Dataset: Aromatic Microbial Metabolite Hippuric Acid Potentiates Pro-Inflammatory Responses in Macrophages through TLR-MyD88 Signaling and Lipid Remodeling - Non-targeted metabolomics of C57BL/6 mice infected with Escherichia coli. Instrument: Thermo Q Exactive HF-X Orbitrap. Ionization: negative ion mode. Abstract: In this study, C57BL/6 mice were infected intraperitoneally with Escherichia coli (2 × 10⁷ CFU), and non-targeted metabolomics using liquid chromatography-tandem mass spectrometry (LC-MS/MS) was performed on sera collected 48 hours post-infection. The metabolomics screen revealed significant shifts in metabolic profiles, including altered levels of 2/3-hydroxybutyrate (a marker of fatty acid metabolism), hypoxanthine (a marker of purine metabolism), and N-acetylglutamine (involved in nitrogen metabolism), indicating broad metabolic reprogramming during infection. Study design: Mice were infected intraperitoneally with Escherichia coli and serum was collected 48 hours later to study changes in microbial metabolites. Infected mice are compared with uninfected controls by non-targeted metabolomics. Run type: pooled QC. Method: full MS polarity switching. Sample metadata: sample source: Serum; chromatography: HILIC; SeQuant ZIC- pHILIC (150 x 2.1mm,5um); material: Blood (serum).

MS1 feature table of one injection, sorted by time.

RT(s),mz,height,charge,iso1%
289,110.025,2.4e5,-,-
290,89.031,6.4e5,-,-
290,244.066,6.1e5,-,-
290,248.080,3.3e5,-,-
292,369.061,2.9e6,1,13
292,407.280,3.9e5,1,24
292,454.150,3.5e5,-,-
292,495.118,3.4e5,-,-
292,192.023,2.5e5,-,-
292,106.981,2.2e5,-,-
293,245.078,9.1e5,-,-
293,135.971,5.2e5,-,-
293,134.049,4.4e5,-,-
294,79.957,4.6e5,-,-
294,89.032,4.2e5,-,-
294,150.017,2.7e5,-,-
295,112.986,3.2e6,-,-
295,84.009,1.5e6,-,-
295,116.928,5.2e5,-,-
295,89.018,4.0e5,-,-
296,126.020,4.8e5,-,-
297,126.987,1.2e6,-,-
298,143.108,2.7e6,-,-
298,157.123,1.9e6,-,-
298,144.030,1.3e6,1,8
298,121.025,3.6e5,-,-
298,126.996,2.3e5,-,-
298,299.008,2.2e5,-,-
299,186.046,4.1e6,-,-
299,121.029,1.8e6,-,-
299,119.035,1.7e6,-,-
299,184.071,9.5e5,-,-
299,95.980,7.8e5,-,-
299,217.052,6.5e5,-,-
299,172.958,5.9e5,-,-
299,341.080,3.8e5,-,-
299,161.063,3.0e5,-,-
299,110.036,2.3e5,-,-
299,128.032,2.0e5,-,-
299,125.991,2.0e5,-,-
301,124.993,5.4e5,-,-
301,124.994,2.3e5,-,-
302,164.072,4.1e6,-,-
302,135.031,2.4e6,-,-
302,101.061,1.7e6,-,-
302,76.970,8.2e5,-,-
302,154.087,5.7e5,-,-
302,294.993,4.6e5,-,-
302,126.061,2.4e5,-,-
302,297.153,2.3e5,-,-
302,336.079,2.2e5,-,-
303,193.072,1.6e6,-,-
304,115.076,2.0e6,-,-
305,76.970,8.7e5,-,-
305,249.007,8.4e5,-,-
306,146.046,1.9e6,-,-
306,174.099,1.2e6,-,-
306,89.031,2.2e5,-,-
307,112.986,3.1e6,1,3
307,90.028,2.2e6,-,-
307,84.009,1.6e6,-,-
308,138.020,2.9e6,-,-
308,193.072,1.9e6,1,8
308,73.029,9.9e5,-,-
308,89.018,2.4e5,-,-
310,135.066,4.0e6,-,-
310,101.061,1.7e6,-,-
310,85.030,1.1e6,1,5
310,76.970,8.7e5,-,-
310,217.053,2.8e5,-,-
310,173.026,2.4e5,-,-
311,90.028,2.0e6,-,-
311,339.123,3.4e5,-,-
312,143.108,2.6e6,-,-
312,157.123,2.0e6,-,-
312,193.072,1.8e6,-,-
314,121.029,1.8e6,-,-
315,90.028,1.7e6,-,-
316,146.046,3.5e6,-,-
316,187.072,1.4e6,-,-
316,213.015,3.2e5,-,-
317,76.970,9.1e5,-,-
317,187.042,8.9e5,-,-
317,247.063,3.3e5,-,-
317,164.076,2.8e5,-,-
319,164.068,2.8e5,-,-
319,164.075,2.6e5,-,-
320,115.076,1.9e6,-,-
320,101.061,1.7e6,-,-
320,147.049,2.2e5,-,-
321,157.123,2.0e6,-,-
321,147.045,1.0e6,1,9
322,112.986,2.5e6,-,-
322,91.022,2.5e6,-,-
322,239.140,6.2e5,-,-
322,131.035,4.8e5,-,-
323,146.046,3.7e6,-,-
323,129.019,2.5e6,-,-
323,87.045,2.1e6,-,-
323,189.040,1.8e6,-,-
323,73.029,1.0e6,-,-
323,76.970,9.3e5,-,-
323,173.095,5.0e5,-,-
323,307.084,4.1e5,1,12
323,197.076,2.2e5,-,-
324,164.068,3.0e5,-,-
324,231.099,2.2e5,-,-
328,164.076,2.4e5,-,-
329,196.073,2.4e6,-,-
329,164.068,3.1e5,-,-
332,217.083,2.6e5,-,-
333,187.042,2.0e6,-,-
333,212.002,1.9e6,-,-
333,247.063,8.6e5,-,-
333,172.958,5.1e5,-,-
333,172.991,4.7e5,-,-
333,173.026,2.7e5,-,-
334,170.997,7.4e5,-,-
336,87.009,1.3e6,-,-
337,75.009,4.3e6,-,-
337,80.917,7.8e5,-,-
338,372.971,2.4e5,-,-
339,76.970,8.8e5,-,-
339,142.917,5.5e5,-,-
340,129.019,2.0e6,-,-
341,110.036,4.0e5,-,-
342,78.919,4.2e6,-,-
342,130.087,8.1e5,-,-
343,76.970,9.0e5,-,-
343,226.083,5.0e5,-,-
347,324.986,2.7e5,-,-
348,322.988,2.4e5,-,-
349,221.067,1.1e6,-,-
350,143.108,2.6e6,-,-
350,87.045,1.6e6,-,-
350,163.113,9.7e5,-,-
350,187.042,2.1e5,-,-
351,103.040,2.3e6,-,-
351,121.029,1.7e6,-,-
352,252.935,6.4e5,-,-
355,137.104,1.8e6,-,-
355,112.986,1.7e6,-,-
355,129.092,7.9e5,-,-
355,254.933,6.7e5,-,-
355,145.062,3.0e5,-,-
357,76.970,9.3e5,-,-
358,164.072,3.9e6,-,-
358,103.040,3.1e6,-,-
358,266.999,2.3e6,1,8
358,143.108,2.2e6,-,-
358,191.020,1.5e6,-,-
358,172.958,1.1e6,-,-
358,100.986,4.6e5,-,-
358,222.765,3.3e5,-,-
358,224.763,2.7e5,-,-
358,556.326,2.2e5,-,-
359,264.109,7.1e5,-,-
359,182.825,2.6e5,-,-
363,195.998,2.4e5,-,-
364,131.091,3.7e6,1,3
364,128.035,3.0e6,-,-
364,160.098,3.0e5,-,-
364,204.088,2.9e5,-,-
365,116.072,3.3e6,-,-
365,84.009,1.8e6,-,-
365,191.020,1.4e6,-,-
365,169.098,8.8e5,-,-
365,158.119,3.0e5,-,-
365,197.996,2.9e5,-,-
365,174.957,2.7e5,-,-
366,131.091,3.6e6,1,3
366,272.944,2.9e6,-,-
366,202.109,5.8e5,1,16
366,136.101,2.0e5,-,-
367,121.029,1.5e6,-,-
367,76.970,8.2e5,-,-
367,121.051,3.2e5,-,-
368,112.986,1.3e6,-,-
368,87.045,1.3e6,-,-
368,167.851,2.2e5,-,-
369,143.108,2.4e6,-,-
369,129.019,1.6e6,-,-
369,101.061,1.4e6,-,-
369,290.007,4.4e5,-,-
369,287.136,2.2e5,-,-
370,270.946,3.5e6,1,7
370,138.020,2.6e6,-,-
370,91.022,2.1e6,-,-
370,112.986,1.6e6,-,-
370,292.005,3.8e5,-,-
370,169.850,3.4e5,-,-
370,174.957,2.9e5,-,-
372,206.046,7.0e5,1,10
372,271.960,2.4e5,-,-
373,84.009,1.8e6,-,-
373,87.045,1.2e6,-,-
373,111.020,6.2e5,-,-
373,556.326,4.0e5,-,-
373,232.925,3.7e5,-,-
373,580.327,3.4e5,-,-
